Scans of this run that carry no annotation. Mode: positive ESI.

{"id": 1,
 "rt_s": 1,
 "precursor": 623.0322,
 "mz_values": [287.9485, 289.9424, 331.9549, 351.9607, 353.9590, 393.9702, 395.9672, 413.9757, 415.9725, 455.9859, 457.9886, 475.9941, 477.9878, 478.9854, 540.0063, 541.0080, 558.0190, 623.0321],
 "intensity_values": [5, 7, 13, 7, 5, 23, 6, 15, 14, 22, 6, 22, 35, 5, 100, 14, 28, 92]}

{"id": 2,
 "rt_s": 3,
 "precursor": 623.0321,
 "mz_values": [269.9420, 287.9485, 289.9449, 331.9544, 351.9612, 353.9521, 393.9703, 413.9760, 415.9715, 455.9859, 457.9802, 475.9955, 477.9885, 478.9849, 540.0044, 541.0075, 558.0183, 623.0322],
 "intensity_values": [5, 5, 7, 10, 9, 5, 19, 16, 16, 18, 5, 20, 44, 5, 100, 12, 32, 94]}

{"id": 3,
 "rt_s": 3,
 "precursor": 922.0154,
 "mz_values": [677.9776, 790.0046, 922.0104],
 "intensity_values": [4, 7, 100]}

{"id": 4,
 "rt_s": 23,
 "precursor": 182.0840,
 "mz_values": [95.0345, 95.0555, 96.0604, 107.0554, 108.0823, 110.0434, 117.0586, 118.0637, 119.0549, 120.0583, 123.0489, 124.0598, 124.0812, 134.0622, 135.0891, 136.0773, 137.0823, 147.0457],
 "intensity_values": [9, 64, 10, 31, 8, 9, 7, 9, 82, 12, 85, 6, 9, 9, 10, 100, 15, 14]}

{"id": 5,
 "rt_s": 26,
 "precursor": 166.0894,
 "mz_values": [103.0594, 120.0865, 121.0880],
 "intensity_values": [86, 100, 11]}

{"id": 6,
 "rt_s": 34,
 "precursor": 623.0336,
 "mz_values": [287.9452, 289.9453, 290.9305, 291.9380, 331.9525, 351.9624, 393.9698, 413.9764, 415.9716, 455.9864, 457.9829, 475.9947, 477.9886, 478.9886, 540.0054, 541.0092, 558.0192, 623.0328],
 "intensity_values": [6, 6, 6, 6, 14, 11, 25, 18, 18, 24, 6, 23, 42, 7, 100, 15, 35, 94]}

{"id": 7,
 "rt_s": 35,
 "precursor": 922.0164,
 "mz_values": [116.0735, 261.1483, 292.1004, 307.0155, 446.1661, 519.0456, 705.2914, 846.0466, 920.2618, 922.0141],
 "intensity_values": [3, 3, 3, 3, 4, 3, 3, 3, 3, 100]}

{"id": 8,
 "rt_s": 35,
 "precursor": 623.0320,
 "mz_values": [204.9793, 289.9425, 331.9552, 333.9436, 351.9583, 353.9539, 373.9634, 393.9725, 413.9734, 415.9709, 455.9861, 457.9825, 475.9957, 477.9895, 540.0059, 541.0099, 558.0155, 623.0319],
 "intensity_values": [5, 6, 14, 5, 9, 7, 5, 22, 15, 17, 18, 7, 21, 43, 100, 10, 34, 90]}

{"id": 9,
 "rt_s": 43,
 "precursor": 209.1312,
 "mz_values": [133.8438, 149.1106, 150.0961, 150.1169, 151.1277, 153.0667, 163.1219, 164.1237, 190.1400, 191.0784, 191.1191, 197.0271, 209.1288],
 "intensity_values": [5, 100, 6, 4, 6, 5, 8, 6, 4, 5, 34, 4, 31]}

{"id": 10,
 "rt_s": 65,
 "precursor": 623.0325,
 "mz_values": [125.9954, 287.9476, 289.9441, 331.9527, 351.9595, 353.9586, 393.9702, 413.9760, 415.9720, 455.9875, 457.9809, 475.9953, 477.9890, 540.0053, 541.0109, 558.0157, 559.0168, 623.0314],
 "intensity_values": [5, 5, 9, 11, 11, 6, 24, 17, 18, 21, 7, 22, 43, 100, 11, 38, 5, 89]}

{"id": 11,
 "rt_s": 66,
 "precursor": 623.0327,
 "mz_values": [289.9435, 331.9538, 333.9509, 351.9589, 353.9533, 393.9703, 395.9639, 411.9809, 413.9785, 415.9702, 455.9853, 457.9843, 475.9950, 477.9894, 540.0069, 541.0092, 558.0167, 623.0329],
 "intensity_values": [9, 12, 5, 10, 5, 24, 5, 5, 15, 14, 21, 7, 23, 38, 100, 10, 38, 90]}

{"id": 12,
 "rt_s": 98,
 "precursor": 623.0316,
 "mz_values": [289.9469, 290.9261, 331.9528, 351.9546, 353.9532, 393.9705, 395.9677, 413.9771, 415.9733, 455.9873, 457.9804, 475.9961, 477.9891, 478.9891, 540.0052, 541.0065, 558.0180, 623.0320],
 "intensity_values": [7, 7, 10, 9, 5, 27, 5, 16, 14, 24, 8, 22, 42, 5, 100, 13, 34, 88]}

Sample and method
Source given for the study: animalia
Mass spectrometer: maXis
Preparation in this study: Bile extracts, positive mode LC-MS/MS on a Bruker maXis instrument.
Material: bile
Method: positive mode LC-MS/MS, maXis
Title: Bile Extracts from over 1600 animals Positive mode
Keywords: Bile Acids, Animals, Bile Salts
Repository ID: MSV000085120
